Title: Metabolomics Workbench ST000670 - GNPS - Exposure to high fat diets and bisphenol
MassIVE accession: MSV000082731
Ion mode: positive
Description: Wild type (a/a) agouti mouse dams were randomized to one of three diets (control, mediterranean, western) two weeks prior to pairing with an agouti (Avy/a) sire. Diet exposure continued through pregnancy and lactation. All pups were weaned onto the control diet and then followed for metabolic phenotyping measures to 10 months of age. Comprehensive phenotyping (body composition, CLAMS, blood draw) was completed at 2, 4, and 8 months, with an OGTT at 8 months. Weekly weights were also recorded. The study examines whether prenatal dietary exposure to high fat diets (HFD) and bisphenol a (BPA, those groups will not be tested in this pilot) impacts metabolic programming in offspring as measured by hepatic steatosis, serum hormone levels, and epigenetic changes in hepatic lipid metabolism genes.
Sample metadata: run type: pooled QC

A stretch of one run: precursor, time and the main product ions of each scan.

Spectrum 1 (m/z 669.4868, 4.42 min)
strong (>30%): 559.473 669.490
medium (5-30%): 279.232 486.427 541.458 576.493 610.422
weak (<5%): 59.062 319.262 417.381 523.444 523.469 576.346 576.411

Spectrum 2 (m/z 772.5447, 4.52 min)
strong (>30%): 338.341 772.545
medium (5-30%): 184.072 303.303 321.314

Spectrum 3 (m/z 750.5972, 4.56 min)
strong (>30%): 360.324 413.266
medium (5-30%): 750.601

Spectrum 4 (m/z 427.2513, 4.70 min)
strong (>30%): 228.997 427.248
medium (5-30%): 133.115 196.983 197.004 214.980 247.015 297.077
weak (<5%): 180.976 213.002 265.072

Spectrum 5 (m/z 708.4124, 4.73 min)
strong (>30%): 708.412
medium (5-30%): 88.114 643.291
weak (<5%): 706.143

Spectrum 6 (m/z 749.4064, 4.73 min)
strong (>30%): 708.412
medium (5-30%): 129.102 749.401

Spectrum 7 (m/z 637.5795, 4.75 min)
strong (>30%): 509.182 565.245 621.306
medium (5-30%): 223.052 271.205 279.114 335.176 453.121

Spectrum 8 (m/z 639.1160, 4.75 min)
strong (>30%): 509.183 566.248 622.309
medium (5-30%): 279.115 335.177 336.181 453.122 454.126 510.187 565.246 621.307 623.361 623.936 624.132

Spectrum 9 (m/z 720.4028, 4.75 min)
strong (>30%): 453.120 454.126 509.184 510.188 622.313
medium (5-30%): 223.052 224.055 272.210 279.115 280.118 397.059 398.064 566.246 720.409

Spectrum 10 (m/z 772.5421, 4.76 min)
strong (>30%): 621.306 722.424 772.544
medium (5-30%): 184.073 509.182 565.245

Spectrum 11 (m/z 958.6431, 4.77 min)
strong (>30%): 621.308 958.640
medium (5-30%): 509.182 565.245 804.550 822.559

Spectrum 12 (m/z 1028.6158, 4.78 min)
strong (>30%): 621.308
medium (5-30%): 509.183 565.246 638.335 958.641 1028.607
